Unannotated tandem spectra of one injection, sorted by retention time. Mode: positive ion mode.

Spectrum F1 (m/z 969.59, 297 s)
1. 211.06  10
2. 223.06  11
3. 229.07  16
4. 277.11  9
5. 291.13  22
6. 309.14  16
7. 331.16  75
8. 332.16  17
9. 349.17  100
10. 350.17  20
11. 355.19  10
12. 367.18  35
13. 368.18  11
14. 423.21  9
15. 503.27  12
16. 543.30  10
17. 583.33  11
18. 641.37  19

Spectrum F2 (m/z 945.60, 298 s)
1. 211.06  30
2. 223.07  15
3. 229.08  22
4. 269.11  12
5. 285.11  13
6. 291.13  25
7. 307.16  15
8. 309.14  25
9. 325.17  20
10. 331.16  100
11. 332.16  13
12. 349.17  97
13. 350.18  18
14. 367.18  48
15. 383.17  13
16. 423.20  21
17. 503.27  13
18. 635.39  25

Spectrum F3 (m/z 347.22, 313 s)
1. 119.09  6
2. 178.28  6
3. 185.12  6
4. 187.04  6
5. 207.10  6
6. 225.04  6
7. 227.57  6
8. 229.07  7
9. 230.88  6
10. 238.04  9
11. 257.13  6
12. 272.15  6
13. 280.61  6
14. 309.09  7
15. 316.20  6
16. 331.16  7
17. 345.21  12
18. 347.22  100

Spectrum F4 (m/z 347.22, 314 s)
1. 119.08  4
2. 151.98  5
3. 211.07  4
4. 241.99  4
5. 243.07  4
6. 273.98  4
7. 293.93  4
8. 303.09  4
9. 315.20  5
10. 327.25  4
11. 328.10  4
12. 329.21  4
13. 333.19  4
14. 339.76  4
15. 342.17  4
16. 345.20  5
17. 347.18  4
18. 347.22  100

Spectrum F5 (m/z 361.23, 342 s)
1. 98.32  3
2. 198.14  3
3. 209.06  3
4. 233.15  3
5. 234.16  4
6. 245.62  3
7. 249.15  4
8. 252.08  3
9. 261.32  4
10. 269.10  3
11. 284.13  3
12. 289.15  3
13. 318.20  3
14. 322.10  4
15. 336.55  4
16. 359.21  8
17. 361.24  100
18. 361.37  3

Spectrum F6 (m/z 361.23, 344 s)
1. 193.09  3
2. 194.36  3
3. 210.02  3
4. 229.09  3
5. 242.79  3
6. 247.09  3
7. 249.15  5
8. 263.16  5
9. 275.17  3
10. 283.11  3
11. 298.34  3
12. 301.71  3
13. 313.17  3
14. 319.37  3
15. 355.50  3
16. 360.94  3
17. 361.04  3
18. 361.24  100

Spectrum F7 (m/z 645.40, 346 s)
1. 120.37  7
2. 175.11  8
3. 187.73  7
4. 195.10  8
5. 196.10  7
6. 207.10  52
7. 247.13  14
8. 317.21  13
9. 318.23  7
10. 333.17  18
11. 335.22  100
12. 336.22  22
13. 349.14  10
14. 369.20  7
15. 370.02  7
16. 494.12  7
17. 495.29  7
18. 642.37  7

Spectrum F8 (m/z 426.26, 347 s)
1. 100.75  10
2. 149.14  12
3. 154.12  9
4. 159.54  12
5. 191.07  11
6. 211.06  10
7. 220.11  12
8. 239.11  10
9. 297.08  14
10. 321.17  11
11. 321.24  11
12. 339.19  10
13. 361.23  15
14. 366.15  10
15. 372.88  12
16. 397.19  11
17. 423.26  10
18. 426.26  100

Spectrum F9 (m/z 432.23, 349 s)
1. 110.97  3
2. 111.12  3
3. 142.93  3
4. 179.07  4
5. 193.08  3
6. 200.35  3
7. 205.08  3
8. 207.10  3
9. 239.18  4
10. 273.15  5
11. 322.08  4
12. 334.18  4
13. 347.61  4
14. 355.26  3
15. 362.24  4
16. 375.17  3
17. 426.57  4
18. 432.23  100

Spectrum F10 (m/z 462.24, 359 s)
1. 207.02  31
2. 209.02  10
3. 278.21  100
4. 279.21  13
5. 280.22  4
6. 462.24  11

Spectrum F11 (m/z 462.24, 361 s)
1. 82.01  3
2. 90.30  3
3. 101.03  3
4. 154.10  3
5. 171.05  4
6. 207.02  52
7. 207.10  4
8. 208.02  8
9. 209.02  24
10. 210.02  5
11. 255.00  4
12. 257.16  4
13. 267.17  4
14. 278.21  100
15. 279.21  35
16. 297.15  4
17. 337.11  6
18. 462.24  31

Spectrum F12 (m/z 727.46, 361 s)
1. 268.97  6
2. 272.16  7
3. 278.21  6
4. 357.17  7
5. 371.16  9
6. 408.78  7
7. 427.67  8
8. 508.84  7
9. 557.79  7
10. 582.29  7
11. 590.82  6
12. 591.30  8
13. 617.11  8
14. 699.47  6
15. 706.74  9
16. 707.53  7
17. 727.38  6
18. 727.46  100

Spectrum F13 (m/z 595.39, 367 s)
1. 239.09  6
2. 247.21  5
3. 257.15  16
4. 293.12  4
5. 298.85  4
6. 303.16  4
7. 319.03  4
8. 361.24  100
9. 361.78  4
10. 362.24  21
11. 363.24  14
12. 383.20  5
13. 384.23  4
14. 443.21  4
15. 469.25  4
16. 497.36  4
17. 514.80  5
18. 595.38  52

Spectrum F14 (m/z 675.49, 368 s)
1. 127.19  8
2. 151.32  8
3. 203.79  7
4. 251.13  100
5. 252.14  25
6. 269.14  90
7. 270.14  13
8. 287.15  71
9. 361.24  11
10. 419.17  8
11. 441.28  10
12. 461.82  8
13. 463.31  61
14. 464.31  31
15. 481.32  44
16. 482.33  15
17. 484.33  9
18. 499.33  10

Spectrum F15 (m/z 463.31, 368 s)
1. 129.10  11
2. 177.16  11
3. 196.96  11
4. 207.02  17
5. 235.13  12
6. 251.13  70
7. 252.14  22
8. 257.15  18
9. 269.14  100
10. 270.15  19
11. 278.21  37
12. 279.21  15
13. 287.15  30
14. 347.25  11
15. 406.20  11
16. 407.26  16
17. 463.26  12
18. 463.31  41

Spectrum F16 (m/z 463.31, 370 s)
1. 195.08  10
2. 207.02  13
3. 209.02  16
4. 213.18  19
5. 227.10  16
6. 251.13  77
7. 252.13  11
8. 257.14  11
9. 269.14  79
10. 270.15  26
11. 278.21  41
12. 287.15  43
13. 305.16  10
14. 393.24  12
15. 397.21  11
16. 398.22  12
17. 463.25  12
18. 463.31  100

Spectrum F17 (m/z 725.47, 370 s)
1. 45.88  5
2. 73.26  4
3. 75.70  4
4. 117.38  3
5. 181.13  4
6. 257.11  4
7. 257.15  100
8. 258.15  15
9. 270.16  4
10. 275.16  4
11. 277.62  4
12. 308.14  4
13. 361.23  5
14. 385.23  6
15. 386.25  5
16. 491.30  4
17. 723.48  5
18. 725.47  77

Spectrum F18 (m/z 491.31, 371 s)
1. 239.10  5
2. 257.15  100
3. 258.15  20
4. 259.15  5
5. 269.14  4
6. 305.14  3
7. 338.21  3
8. 359.22  4
9. 387.20  4
10. 449.19  4
11. 488.29  5
12. 488.35  5
13. 489.31  6
14. 491.17  4
15. 491.31  79

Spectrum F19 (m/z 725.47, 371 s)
1. 135.08  7
2. 205.12  7
3. 234.98  8
4. 241.36  8
5. 250.15  8
6. 257.15  100
7. 258.15  22
8. 361.23  12
9. 385.24  11
10. 386.24  10
11. 387.24  8
12. 389.20  15
13. 389.24  7
14. 419.21  8
15. 491.31  12
16. 608.30  8
17. 723.60  8
18. 725.47  48

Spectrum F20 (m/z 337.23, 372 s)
1. 148.09  12
2. 149.09  78
3. 150.10  16
4. 194.13  13
5. 195.14  11
6. 207.10  12
7. 233.02  13
8. 235.13  18
9. 251.13  30
10. 257.15  23
11. 269.14  50
12. 270.14  16
13. 277.10  10
14. 287.15  27
15. 303.23  11
16. 316.19  10
17. 319.23  23
18. 337.23  100

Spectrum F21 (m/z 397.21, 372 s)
1. 110.28  8
2. 128.97  8
3. 140.06  9
4. 193.00  9
5. 195.17  8
6. 205.12  9
7. 237.15  8
8. 249.15  27
9. 251.13  8
10. 301.14  15
11. 349.17  10
12. 359.22  17
13. 361.23  96
14. 362.24  21
15. 363.25  10
16. 395.19  16
17. 395.27  14
18. 397.21  100

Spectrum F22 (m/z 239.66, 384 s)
1. 115.02  8
2. 128.06  7
3. 138.01  9
4. 151.09  9
5. 181.09  8
6. 188.25  8
7. 189.60  9
8. 195.60  8
9. 203.62  27
10. 204.12  29
11. 211.12  9
12. 217.63  59
13. 218.13  15
14. 218.64  7
15. 219.14  8
16. 225.14  8
17. 225.65  8
18. 239.66  100

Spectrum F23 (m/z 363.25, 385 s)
1. 91.64  3
2. 95.40  4
3. 140.37  3
4. 188.93  4
5. 193.09  3
6. 261.26  4
7. 265.21  3
8. 269.16  4
9. 287.15  4
10. 305.16  4
11. 327.01  3
12. 332.35  4
13. 335.17  4
14. 343.23  3
15. 347.41  3
16. 361.23  32
17. 363.25  100
18. 363.31  4

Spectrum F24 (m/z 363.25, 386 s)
1. 49.82  2
2. 143.04  2
3. 193.08  6
4. 211.07  2
5. 226.95  3
6. 232.22  2
7. 233.11  4
8. 256.08  2
9. 261.49  2
10. 269.15  3
11. 282.82  2
12. 293.25  2
13. 303.58  2
14. 360.77  2
15. 361.23  29
16. 363.14  2
17. 363.21  4
18. 363.25  100

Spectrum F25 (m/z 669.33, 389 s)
1. 211.06  10
2. 225.12  7
3. 227.10  6
4. 252.93  6
5. 331.22  8
6. 353.20  11
7. 462.25  6
8. 495.23  6
9. 505.23  6
10. 536.23  6
11. 545.10  6
12. 551.56  6
13. 566.31  8
14. 595.28  12
15. 596.29  8
16. 597.31  11
17. 610.30  8
18. 669.33  100

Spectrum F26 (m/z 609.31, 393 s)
1. 193.05  4
2. 246.18  8
3. 247.19  5
4. 272.11  5
5. 282.19  8
6. 300.14  10
7. 301.15  9
8. 311.87  5
9. 319.01  4
10. 331.15  7
11. 332.17  63
12. 333.17  11
13. 334.16  9
14. 342.19  5
15. 350.13  6
16. 364.14  5
17. 574.35  5
18. 609.31  100

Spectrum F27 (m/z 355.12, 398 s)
1. 96.56  3
2. 173.16  3
3. 187.15  4
4. 222.66  4
5. 235.25  4
6. 252.09  4
7. 266.15  7
8. 275.20  4
9. 285.67  5
10. 287.17  4
11. 293.29  5
12. 304.14  3
13. 306.19  4
14. 322.15  4
15. 333.17  4
16. 352.11  4
17. 355.12  100
18. 355.22  22

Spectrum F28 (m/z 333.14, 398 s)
1. 113.02  6
2. 123.37  6
3. 199.15  6
4. 204.08  10
5. 217.09  26
6. 218.09  8
7. 251.13  8
8. 291.10  16
9. 304.11  11
10. 305.12  7
11. 315.10  8
12. 316.11  8
13. 317.12  10
14. 318.12  10
15. 331.12  15
16. 331.22  27
17. 333.14  100
18. 333.21  7

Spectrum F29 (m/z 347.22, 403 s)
1. 87.56  6
2. 165.08  6
3. 167.58  6
4. 181.08  6
5. 183.25  6
6. 185.14  6
7. 189.09  6
8. 219.13  9
9. 221.12  8
10. 223.13  7
11. 230.07  6
12. 260.18  100
13. 261.18  25
14. 270.31  9
15. 277.17  9
16. 324.15  7
17. 330.22  7
18. 347.22  24

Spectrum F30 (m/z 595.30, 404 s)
1. 229.13  12
2. 244.13  9
3. 246.18  10
4. 247.18  10
5. 254.28  10
6. 255.17  14
7. 300.14  16
8. 317.14  9
9. 318.15  100
10. 319.15  23
11. 350.11  15
12. 379.22  9
13. 435.24  9
14. 458.13  10
15. 519.70  12
16. 571.75  10
17. 595.30  52
18. 595.38  10

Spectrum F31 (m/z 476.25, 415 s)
1. 130.06  8
2. 157.76  6
3. 163.08  10
4. 201.06  6
5. 251.13  7
6. 287.15  7
7. 333.14  6
8. 374.13  6
9. 428.18  6
10. 430.79  7
11. 432.21  6
12. 435.31  7
13. 445.69  6
14. 446.24  6
15. 452.83  6
16. 474.35  9
17. 474.41  8
18. 476.25  100

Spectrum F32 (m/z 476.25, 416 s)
1. 111.12  1
2. 148.08  1
3. 154.09  1
4. 162.09  1
5. 163.07  2
6. 199.05  1
7. 203.07  1
8. 204.06  1
9. 223.12  1
10. 278.21  2
11. 279.21  1
12. 318.97  1
13. 389.28  1
14. 400.71  1
15. 408.25  1
16. 440.28  2
17. 473.36  1
18. 476.26  100

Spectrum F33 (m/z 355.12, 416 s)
1. 165.10  10
2. 166.93  8
3. 184.93  8
4. 192.75  8
5. 268.95  8
6. 277.18  20
7. 278.11  8
8. 281.07  8
9. 288.91  8
10. 288.94  7
11. 297.02  7
12. 321.25  7
13. 328.18  8
14. 338.38  7
15. 353.21  11
16. 353.27  11
17. 355.12  100
18. 355.22  27

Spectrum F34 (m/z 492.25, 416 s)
1. 52.96  10
2. 152.07  8
3. 187.04  9
4. 195.18  9
5. 229.06  9
6. 262.00  9
7. 279.22  10
8. 395.07  9
9. 397.26  11
10. 401.27  11
11. 407.67  9
12. 419.64  11
13. 425.19  9
14. 427.02  8
15. 453.33  8
16. 489.30  12
17. 491.98  12
18. 492.25  100

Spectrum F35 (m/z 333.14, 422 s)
1. 116.07  6
2. 177.09  5
3. 177.17  5
4. 202.08  7
5. 203.16  6
6. 205.09  8
7. 216.08  7
8. 217.09  24
9. 218.09  10
10. 263.18  7
11. 265.11  6
12. 270.51  6
13. 286.44  6
14. 302.69  6
15. 310.64  6
16. 331.22  20
17. 333.14  100
18. 333.24  8

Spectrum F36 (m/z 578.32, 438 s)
1. 96.79  7
2. 140.92  8
3. 166.51  9
4. 278.21  21
5. 279.21  8
6. 293.09  10
7. 306.20  100
8. 306.29  8
9. 307.21  19
10. 308.21  8
11. 426.26  18
12. 460.22  15
13. 461.23  10
14. 462.23  8
15. 542.35  14
16. 575.41  8
17. 576.31  30
18. 578.32  13

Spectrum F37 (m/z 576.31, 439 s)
1. 207.02  15
2. 260.19  8
3. 278.21  15
4. 293.10  15
5. 306.20  100
6. 307.21  24
7. 321.08  12
8. 424.25  10
9. 425.25  11
10. 426.26  20
11. 427.26  12
12. 460.22  18
13. 461.23  14
14. 462.23  16
15. 463.24  8
16. 540.33  15
17. 576.30  37
18. 576.41  12

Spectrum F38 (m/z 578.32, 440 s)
1. 189.05  6
2. 207.02  11
3. 260.20  9
4. 278.21  9
5. 295.08  7
6. 306.20  100
7. 307.21  22
8. 308.21  6
9. 424.24  7
10. 426.26  22
11. 427.26  8
12. 460.22  10
13. 461.23  9
14. 462.22  11
15. 543.36  10
16. 575.42  5
17. 576.30  14
18. 578.32  16

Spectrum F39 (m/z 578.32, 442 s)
1. 189.05  11
2. 260.01  8
3. 278.22  9
4. 306.20  100
5. 307.21  23
6. 308.21  11
7. 394.23  11
8. 426.26  36
9. 427.28  8
10. 460.23  29
11. 461.23  14
12. 462.24  13
13. 534.29  8
14. 575.34  9
15. 576.32  14
16. 576.41  12
17. 578.33  18
18. 578.36  13

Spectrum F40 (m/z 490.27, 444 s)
1. 148.08  6
2. 150.06  6
3. 194.13  6
4. 213.07  7
5. 216.93  7
6. 278.21  8
7. 288.92  6
8. 293.21  6
9. 401.00  6
10. 401.17  10
11. 424.24  8
12. 434.21  8
13. 486.30  6
14. 487.36  8
15. 488.25  8
16. 488.31  7
17. 488.36  10
18. 490.27  100

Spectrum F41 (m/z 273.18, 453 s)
1. 58.59  3
2. 93.35  4
3. 106.89  4
4. 109.10  3
5. 111.12  4
6. 131.09  4
7. 139.11  4
8. 149.07  4
9. 158.97  4
10. 168.10  4
11. 212.21  7
12. 214.76  4
13. 229.21  8
14. 230.22  22
15. 231.22  8
16. 248.23  6
17. 260.67  4
18. 273.18  100

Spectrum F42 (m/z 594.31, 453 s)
1. 129.97  18
2. 269.16  19
3. 301.14  19
4. 306.20  100
5. 307.21  24
6. 338.20  18
7. 343.22  25
8. 362.30  22
9. 362.79  31
10. 371.30  28
11. 380.31  26
12. 426.26  28
13. 427.27  18
14. 460.23  18
15. 462.22  18
16. 551.36  22
17. 592.31  22
18. 594.32  23

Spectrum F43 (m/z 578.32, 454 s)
1. 267.16  100
2. 268.16  16
3. 273.18  27
4. 274.18  14
5. 285.17  60
6. 286.18  16
7. 303.18  46
8. 304.18  13
9. 306.20  40
10. 307.21  13
11. 426.26  29
12. 427.26  33
13. 462.23  14
14. 495.37  90
15. 496.37  36
16. 513.38  40
17. 514.39  18
18. 576.35  17

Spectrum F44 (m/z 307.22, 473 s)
1. 80.78  6
2. 91.05  6
3. 95.05  7
4. 107.97  6
5. 109.10  7
6. 134.98  6
7. 149.13  8
8. 177.16  6
9. 192.03  6
10. 199.15  7
11. 220.93  6
12. 223.10  7
13. 237.10  6
14. 282.17  8
15. 290.20  6
16. 305.16  16
17. 305.21  9
18. 307.22  100

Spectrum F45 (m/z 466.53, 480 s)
1. 50.47  8
2. 119.71  11
3. 242.29  8
4. 262.15  9
5. 297.20  10
6. 333.24  10
7. 334.02  10
8. 355.27  8
9. 362.93  9
10. 379.22  8
11. 388.22  9
12. 423.86  9
13. 435.23  8
14. 464.25  9
15. 464.35  8
16. 466.30  10
17. 466.53  100
18. 466.65  10

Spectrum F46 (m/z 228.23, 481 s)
1. 68.49  6
2. 76.39  6
3. 117.94  9
4. 123.12  6
5. 125.13  6
6. 145.93  6
7. 164.09  6
8. 165.13  8
9. 168.93  7
10. 170.12  8
11. 177.62  7
12. 184.57  8
13. 184.99  6
14. 186.96  7
15. 186.99  6
16. 194.30  8
17. 209.20  6
18. 228.23  100

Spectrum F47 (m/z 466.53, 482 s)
1. 127.08  7
2. 135.05  8
3. 252.17  8
4. 261.23  9
5. 261.95  8
6. 265.10  8
7. 299.07  7
8. 353.26  9
9. 354.28  7
10. 368.87  8
11. 399.09  7
12. 399.86  8
13. 411.21  8
14. 439.18  9
15. 442.16  10
16. 463.30  7
17. 464.24  9
18. 466.53  100

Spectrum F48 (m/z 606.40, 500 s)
1. 158.97  18
2. 450.98  21
3. 486.20  20
4. 503.05  18
5. 503.25  28
6. 518.22  23
7. 531.24  100
8. 541.14  19
9. 541.21  25
10. 550.25  35
11. 559.24  38
12. 560.24  27
13. 577.24  20
14. 591.26  59
15. 592.26  32
16. 603.41  25
17. 604.41  29
18. 606.43  20

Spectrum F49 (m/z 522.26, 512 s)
1. 123.08  4
2. 149.06  3
3. 184.05  4
4. 372.26  3
5. 404.28  9
6. 405.28  3
7. 406.22  3
8. 426.26  13
9. 427.27  3
10. 462.24  82
11. 462.30  4
12. 463.24  28
13. 464.24  25
14. 465.24  5
15. 518.85  3
16. 520.27  3
17. 522.26  100
18. 522.60  9

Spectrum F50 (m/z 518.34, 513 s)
1. 184.06  7
2. 235.14  7
3. 278.20  7
4. 288.92  7
5. 314.97  7
6. 356.82  7
7. 372.26  7
8. 386.28  6
9. 404.27  19
10. 413.08  6
11. 426.26  14
12. 427.26  7
13. 443.50  8
14. 456.18  7
15. 462.24  100
16. 463.24  10
17. 479.18  6
18. 518.34  14

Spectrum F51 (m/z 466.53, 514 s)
1. 105.85  4
2. 190.15  4
3. 214.59  4
4. 242.28  4
5. 268.30  4
6. 314.84  4
7. 335.15  4
8. 365.19  4
9. 385.26  4
10. 389.08  5
11. 391.73  4
12. 399.21  4
13. 416.66  5
14. 463.23  4
15. 466.32  16
16. 466.53  100
17. 466.77  4
18. 466.82  4

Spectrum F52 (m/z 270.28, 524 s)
1. 58.45  6
2. 158.96  6
3. 161.08  6
4. 172.07  6
5. 222.47  5
6. 225.91  6
7. 230.58  7
8. 237.19  7
9. 240.03  7
10. 244.88  7
11. 246.12  8
12. 252.99  7
13. 265.88  6
14. 268.19  7
15. 270.14  7
16. 270.19  6
17. 270.28  100
18. 270.53  7

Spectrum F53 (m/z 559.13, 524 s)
1. 292.25  6
2. 301.21  100
3. 302.21  14
4. 303.22  5
5. 305.75  5
6. 306.21  73
7. 307.21  10
8. 327.25  5
9. 386.27  6
10. 394.24  7
11. 426.27  11
12. 427.17  5
13. 460.22  12
14. 461.22  7
15. 559.13  15
16. 559.37  15
17. 559.42  7
18. 559.52  11

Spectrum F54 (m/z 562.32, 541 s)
1. 207.02  3
2. 260.20  4
3. 306.20  100
4. 307.21  26
5. 308.21  4
6. 362.92  3
7. 426.26  16
8. 427.26  8
9. 460.22  11
10. 461.23  10
11. 462.23  3
12. 559.38  4
13. 560.31  3
14. 562.32  20

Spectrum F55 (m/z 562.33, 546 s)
1. 207.02  4
2. 226.95  4
3. 278.21  3
4. 288.93  3
5. 306.21  100
6. 307.21  17
7. 308.21  5
8. 410.24  4
9. 424.25  4
10. 425.25  4
11. 426.26  17
12. 427.27  5
13. 460.22  13
14. 461.23  8
15. 462.22  5
16. 463.22  3
17. 526.35  4
18. 562.33  15

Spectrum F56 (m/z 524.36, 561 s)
1. 184.89  17
2. 243.17  9
3. 250.88  7
4. 254.28  8
5. 270.32  7
6. 321.15  7
7. 379.16  8
8. 385.19  9
9. 385.23  7
10. 442.38  7
11. 459.32  11
12. 461.20  7
13. 487.47  9
14. 521.33  7
15. 522.59  100
16. 524.25  7
17. 524.36  63
18. 524.61  14

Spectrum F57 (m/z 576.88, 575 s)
1. 216.92  19
2. 226.95  38
3. 227.96  20
4. 233.18  21
5. 243.94  20
6. 308.89  22
7. 314.21  22
8. 382.61  22
9. 506.22  22
10. 507.13  21
11. 520.41  21
12. 561.29  63
13. 573.90  34
14. 574.39  35
15. 574.56  24
16. 574.91  21
17. 576.52  24
18. 576.88  100

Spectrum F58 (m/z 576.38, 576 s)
1. 131.08  9
2. 220.93  11
3. 226.95  9
4. 238.92  12
5. 306.89  15
6. 336.08  9
7. 341.34  11
8. 394.09  12
9. 442.26  11
10. 443.25  12
11. 444.27  24
12. 483.33  9
13. 498.90  12
14. 507.13  10
15. 574.32  9
16. 574.39  29
17. 576.32  13
18. 576.38  100

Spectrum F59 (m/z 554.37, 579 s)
1. 226.96  9
2. 232.63  6
3. 265.68  7
4. 268.97  8
5. 283.04  7
6. 300.24  6
7. 319.50  7
8. 341.18  8
9. 352.89  10
10. 366.27  6
11. 417.24  7
12. 543.36  7
13. 544.38  6
14. 551.34  9
15. 551.90  12
16. 552.30  7
17. 552.40  11
18. 554.37  100

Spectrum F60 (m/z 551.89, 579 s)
1. 107.97  91
2. 113.62  76
3. 184.91  80
4. 214.15  81
5. 217.11  98
6. 222.06  78
7. 296.95  83
8. 303.21  100
9. 334.19  78
10. 343.10  76
11. 441.30  80
12. 503.25  78
13. 503.30  78
14. 508.56  91
15. 516.70  83
16. 534.50  76
17. 540.49  78
18. 543.38  89

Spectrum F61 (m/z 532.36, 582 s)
1. 158.97  8
2. 203.11  9
3. 231.19  7
4. 242.93  8
5. 276.14  9
6. 320.19  10
7. 342.34  7
8. 449.79  9
9. 496.35  8
10. 521.36  9
11. 521.87  9
12. 521.98  8
13. 522.38  8
14. 529.10  8
15. 529.88  8
16. 530.28  7
17. 530.38  13
18. 532.36  100

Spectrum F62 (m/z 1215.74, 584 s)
1. 189.98  7
2. 226.95  23
3. 457.26  7
4. 567.89  8
5. 579.05  8
6. 607.29  100
7. 608.29  41
8. 609.30  16
9. 619.28  7
10. 629.27  16
11. 632.13  7
12. 643.10  9
13. 651.00  7
14. 660.72  9
15. 689.33  9
16. 702.85  7
17. 1199.02  7
18. 1215.75  18

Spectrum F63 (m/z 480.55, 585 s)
1. 150.39  6
2. 167.15  5
3. 228.24  11
4. 235.15  6
5. 256.27  8
6. 310.97  8
7. 326.36  7
8. 330.37  7
9. 344.05  6
10. 371.17  6
11. 433.06  7
12. 451.26  5
13. 470.64  5
14. 477.32  6
15. 478.55  7
16. 480.24  6
17. 480.51  43
18. 480.55  100

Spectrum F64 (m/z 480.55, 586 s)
1. 110.64  6
2. 151.03  5
3. 207.95  5
4. 226.95  5
5. 228.23  5
6. 228.27  5
7. 256.27  9
8. 309.93  5
9. 321.94  5
10. 334.69  5
11. 418.87  5
12. 424.90  6
13. 472.39  5
14. 477.31  6
15. 477.80  6
16. 478.53  7
17. 480.51  77
18. 480.55  100

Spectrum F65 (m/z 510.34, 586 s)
1. 143.10  5
2. 226.95  7
3. 227.99  7
4. 256.31  6
5. 306.83  6
6. 306.90  7
7. 347.69  7
8. 352.12  6
9. 442.87  6
10. 477.83  6
11. 499.35  7
12. 507.37  6
13. 507.85  6
14. 508.37  7
15. 508.58  100
16. 510.34  66
17. 510.44  6
18. 510.58  13

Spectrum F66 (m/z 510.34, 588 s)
1. 158.97  6
2. 166.08  6
3. 226.95  7
4. 254.14  6
5. 301.08  6
6. 306.90  6
7. 362.95  6
8. 371.16  6
9. 372.17  6
10. 464.52  9
11. 470.12  6
12. 485.81  6
13. 499.37  6
14. 508.37  7
15. 508.58  100
16. 510.28  6
17. 510.34  41
18. 510.59  26

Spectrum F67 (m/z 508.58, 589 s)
1. 200.90  6
2. 256.29  6
3. 270.31  6
4. 275.20  6
5. 275.94  6
6. 335.15  7
7. 342.29  6
8. 373.21  8
9. 397.23  6
10. 425.12  6
11. 441.51  8
12. 458.65  6
13. 499.86  6
14. 505.13  6
15. 505.34  6
16. 506.57  18
17. 508.46  6
18. 508.58  100

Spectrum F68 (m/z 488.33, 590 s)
1. 153.04  8
2. 223.14  10
3. 249.15  9
4. 269.96  9
5. 288.92  14
6. 301.22  7
7. 305.16  8
8. 350.89  7
9. 351.20  8
10. 352.20  12
11. 372.19  9
12. 435.29  7
13. 446.14  7
14. 470.06  7
15. 477.34  7
16. 486.38  7
17. 488.33  100
18. 488.48  8

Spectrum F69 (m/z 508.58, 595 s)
1. 187.87  6
2. 208.94  5
3. 226.95  6
4. 239.24  6
5. 256.27  5
6. 270.32  10
7. 287.97  6
8. 372.17  5
9. 382.80  5
10. 386.36  7
11. 397.26  5
12. 425.25  5
13. 493.81  6
14. 505.39  5
15. 505.53  7
16. 506.57  9
17. 508.39  5
18. 508.58  100

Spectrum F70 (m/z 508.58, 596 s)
1. 117.13  5
2. 210.61  5
3. 226.95  4
4. 285.16  6
5. 296.12  5
6. 306.89  5
7. 306.95  5
8. 311.04  6
9. 337.26  4
10. 363.16  4
11. 371.16  7
12. 410.48  6
13. 424.15  4
14. 453.78  5
15. 474.32  5
16. 485.18  5
17. 485.49  4
18. 508.58  100

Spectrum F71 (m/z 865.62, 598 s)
1. 158.96  25
2. 214.15  9
3. 226.95  24
4. 242.92  17
5. 320.86  15
6. 378.89  10
7. 388.23  9
8. 388.85  8
9. 393.46  8
10. 414.21  8
11. 441.29  8
12. 530.84  11
13. 566.90  8
14. 691.28  9
15. 728.81  8
16. 735.49  10
17. 862.69  9
18. 865.62  100

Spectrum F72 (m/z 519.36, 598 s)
1. 158.96  37
2. 182.90  43
3. 223.10  40
4. 235.08  42
5. 244.98  41
6. 270.31  41
7. 341.02  51
8. 349.17  51
9. 384.85  43
10. 446.44  42
11. 465.78  40
12. 477.31  37
13. 516.51  53
14. 517.29  40
15. 517.38  63
16. 517.44  45
17. 519.37  100
18. 519.42  50

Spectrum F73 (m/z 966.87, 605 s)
1. 218.92  5
2. 226.95  8
3. 231.23  6
4. 304.00  5
5. 430.90  5
6. 484.52  5
7. 492.55  7
8. 494.57  100
9. 494.66  5
10. 495.30  21
11. 495.57  41
12. 496.31  7
13. 496.57  11
14. 497.31  8
15. 498.19  6
16. 643.29  7
17. 661.14  5
18. 966.86  7

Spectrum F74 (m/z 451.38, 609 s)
1. 245.08  5
2. 250.89  5
3. 303.05  5
4. 335.87  5
5. 347.18  5
6. 355.16  5
7. 371.13  4
8. 381.32  5
9. 391.25  7
10. 413.21  5
11. 413.27  8
12. 413.31  5
13. 413.34  8
14. 444.84  6
15. 449.29  5
16. 451.23  5
17. 451.33  6
18. 451.38  100

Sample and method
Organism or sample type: Cyanobacteria
MS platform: maXis
Preparation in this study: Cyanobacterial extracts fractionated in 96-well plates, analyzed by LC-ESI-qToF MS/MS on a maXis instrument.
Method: LC-ESI-qToF MS/MS, maXis
Study: Cyanobacteria
